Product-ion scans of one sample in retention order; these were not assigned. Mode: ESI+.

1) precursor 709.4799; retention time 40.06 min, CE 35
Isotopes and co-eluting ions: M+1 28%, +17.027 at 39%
596.9977/17.2|597.6166/100.0|611.3419/4.1

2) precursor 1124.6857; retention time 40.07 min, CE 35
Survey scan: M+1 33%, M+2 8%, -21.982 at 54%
994.6458/4.6|995.6240/7.4|1065.6599/50.3|1066.6503/100.0|1105.6753/10.2|1106.6582/23.7

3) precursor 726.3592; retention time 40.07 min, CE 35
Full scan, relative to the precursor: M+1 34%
313.3042/10.4|333.4077/26.8|345.3735/20.7|371.2838/9.8|372.3759/18.6|445.1266/11.1|449.7124/9.3|467.5479/13.9|548.3447/11.9|596.7202/15.2|613.2698/72.6|614.3481/25.1|627.5629/100.0|645.3990/9.1|653.3632/7.7|685.5872/17.9|694.6915/12.4|708.5245/21.6

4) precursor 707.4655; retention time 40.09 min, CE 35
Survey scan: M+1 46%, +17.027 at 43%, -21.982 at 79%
577.4879/5.9|595.4570/100.0|609.3732/4.6|613.5455/7.3|689.3843/5.9

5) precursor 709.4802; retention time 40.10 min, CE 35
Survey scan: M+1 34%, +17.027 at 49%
597.4738/100.0|691.3456/6.1

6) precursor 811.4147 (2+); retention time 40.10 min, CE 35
665.8348/5.1|666.5197/8.7|680.1333/40.1|680.9350/8.8|722.6718/9.7|736.6011/100.0|737.4801/17.0|788.1171/16.8|788.9249/6.3|793.1313/5.0|794.1268/5.1|801.8190/6.7|1065.4658/7.9|1164.5330/15.1|1165.5688/11.2|1221.5593/6.4|1222.6890/6.0

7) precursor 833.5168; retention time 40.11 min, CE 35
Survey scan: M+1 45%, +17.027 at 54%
502.9360/16.1|573.3012/100.0|589.4285/14.0|670.3753/12.2|702.4174/23.1|720.1932/12.9|750.3813/21.7|757.7104/14.9|782.9095/14.0|800.9300/40.7|808.2600/16.3|809.0698/48.0|809.7763/51.2|810.4738/17.3|814.6717/37.1|815.4763/49.1|816.4930/12.2|818.7750/17.8

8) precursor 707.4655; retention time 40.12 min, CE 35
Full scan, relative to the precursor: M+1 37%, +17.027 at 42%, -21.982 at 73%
577.4626/4.4|595.5056/100.0|613.5203/9.6

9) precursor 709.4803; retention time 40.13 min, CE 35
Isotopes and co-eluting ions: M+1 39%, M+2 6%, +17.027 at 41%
595.9560/4.8|597.5314/100.0|691.4247/4.1

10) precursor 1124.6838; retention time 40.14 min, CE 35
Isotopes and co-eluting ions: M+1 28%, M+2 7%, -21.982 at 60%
994.6301/4.0|995.5999/7.1|1065.5767/43.5|1066.5879/100.0|1105.6370/9.9|1106.6794/25.4

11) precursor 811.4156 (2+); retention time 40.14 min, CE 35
666.1367/13.8|680.0815/53.1|681.0448/10.2|722.6879/10.2|723.4089/4.0|727.7923/5.2|736.6315/100.0|737.4918/22.4|788.1381/16.6|793.2585/7.5|794.0457/4.9|801.7996/7.8|1065.4894/4.9|1066.4789/5.4|1164.5010/12.9|1165.5210/14.2|1221.5448/8.0|1222.5664/5.9

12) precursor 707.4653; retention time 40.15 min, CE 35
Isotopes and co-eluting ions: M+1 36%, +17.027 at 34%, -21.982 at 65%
595.5334/100.0|613.4052/6.7|689.4219/4.4

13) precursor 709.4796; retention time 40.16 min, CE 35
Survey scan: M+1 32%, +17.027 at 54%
597.3962/100.0

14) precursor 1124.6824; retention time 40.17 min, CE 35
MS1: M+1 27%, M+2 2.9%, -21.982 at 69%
995.5305/7.8|1065.6240/30.9|1066.6215/100.0|1105.9164/10.2|1106.6759/25.4

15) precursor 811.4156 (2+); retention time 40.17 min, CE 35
666.0615/12.1|680.1159/49.3|680.8637/10.6|722.3008/4.1|723.0697/9.9|736.6148/100.0|737.4907/21.9|787.8206/5.8|788.5347/13.7|793.1921/5.2|794.0214/5.4|802.2813/4.6|1065.5714/5.8|1066.6008/5.5|1164.4575/12.5|1165.5378/11.6|1221.5345/6.1|1222.5577/4.1

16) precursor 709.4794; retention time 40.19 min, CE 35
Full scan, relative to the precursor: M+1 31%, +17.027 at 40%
597.4252/100.0

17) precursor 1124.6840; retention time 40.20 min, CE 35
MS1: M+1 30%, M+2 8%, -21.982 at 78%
994.5923/5.2|995.6993/6.8|1065.6606/70.4|1066.6304/100.0|1105.6250/18.2|1106.6096/23.2

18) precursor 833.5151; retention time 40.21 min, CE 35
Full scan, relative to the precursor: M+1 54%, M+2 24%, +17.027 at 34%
317.2761/22.3|555.1946/13.8|573.4372/100.0|577.4535/10.8|606.5987/19.3|653.5964/13.3|658.3068/14.9|670.4108/10.1|686.9944/17.2|693.8345/25.0|721.6085/11.0|751.5535/21.9|758.9992/42.5|788.1390/10.0|808.3481/14.5|809.6567/42.5|810.4538/38.9|811.2029/19.4

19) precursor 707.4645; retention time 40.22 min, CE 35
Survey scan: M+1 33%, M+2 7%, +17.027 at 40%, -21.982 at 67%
595.5348/100.0|609.4819/4.1|613.5381/7.4|689.4685/4.6

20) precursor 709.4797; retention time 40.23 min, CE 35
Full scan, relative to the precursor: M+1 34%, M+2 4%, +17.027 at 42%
596.6896/20.6|597.5531/100.0

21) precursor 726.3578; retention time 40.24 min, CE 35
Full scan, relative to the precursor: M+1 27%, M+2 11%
203.0973/30.4|290.0336/20.6|318.2950/35.5|371.4460/33.5|390.1478/35.8|397.3987/23.7|426.2092/24.2|430.2418/23.7|469.4135/31.1|584.6233/42.7|596.6132/20.1|613.6365/100.0|614.9455/46.6|627.4399/92.2|645.4763/17.2|646.6545/18.0|655.4597/23.7|670.4431/24.7

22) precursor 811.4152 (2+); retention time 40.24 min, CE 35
666.1135/15.0|680.1349/47.2|680.9930/10.0|722.7562/15.7|727.7219/4.7|736.6302/100.0|737.4671/24.8|788.1943/18.5|788.9854/5.5|793.1119/6.8|801.7608/6.9|1065.4755/7.1|1066.5234/6.2|1164.5302/12.7|1165.6079/13.2|1166.6996/4.6|1221.5803/7.5|1222.6030/5.8

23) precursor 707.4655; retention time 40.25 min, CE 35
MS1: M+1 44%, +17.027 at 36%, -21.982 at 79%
595.4866/100.0|613.4756/4.6|689.4235/5.0

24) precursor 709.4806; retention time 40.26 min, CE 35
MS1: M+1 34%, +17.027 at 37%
579.2375/4.6|597.4280/100.0|611.2686/4.2

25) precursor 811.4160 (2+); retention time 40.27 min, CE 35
665.8240/7.3|666.4487/8.7|680.0679/50.3|680.9922/12.3|722.2956/6.9|723.0488/11.6|727.9070/5.1|736.5665/100.0|737.4483/18.8|788.1248/18.3|789.0167/6.0|793.1497/6.6|1065.4785/6.0|1164.5582/15.8|1165.6138/11.7|1166.5391/4.2|1221.5396/7.7|1222.6759/5.5

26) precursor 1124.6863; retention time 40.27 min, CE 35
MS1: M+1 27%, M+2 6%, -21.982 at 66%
994.5935/7.1|995.6072/7.8|1065.6694/92.5|1066.6440/100.0|1096.7517/4.2|1105.6440/21.2|1106.6262/27.0

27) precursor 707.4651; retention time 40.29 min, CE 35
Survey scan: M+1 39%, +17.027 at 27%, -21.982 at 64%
595.5148/100.0|613.4180/8.9

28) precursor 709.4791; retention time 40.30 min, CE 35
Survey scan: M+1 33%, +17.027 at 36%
596.8851/11.1|597.5657/100.0|691.5139/6.1

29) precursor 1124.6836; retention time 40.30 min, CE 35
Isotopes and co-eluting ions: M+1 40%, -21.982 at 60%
994.5671/4.1|995.5822/7.2|1065.6296/67.0|1066.6013/100.0|1096.6052/4.1|1105.8230/17.7|1106.6760/21.0

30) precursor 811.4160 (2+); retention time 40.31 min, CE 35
666.1227/14.5|679.8101/24.2|680.5850/37.6|722.6607/14.3|736.6097/100.0|737.4586/22.3|787.8094/7.6|788.5013/15.0|793.0568/5.2|793.9272/5.7|801.7485/6.1|994.5162/4.8|1065.4805/6.2|1066.4985/5.8|1164.5389/15.5|1165.5511/11.0|1221.4857/5.7|1222.5178/5.5

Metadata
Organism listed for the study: Brassica oleracea var. capitata
Instrument: LTQ-FT (Thermo Fisher Scientific)
Run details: organism: Brassica oleracea var. capitata; tissue: leaf; cultivar: Kinkei201gou
Data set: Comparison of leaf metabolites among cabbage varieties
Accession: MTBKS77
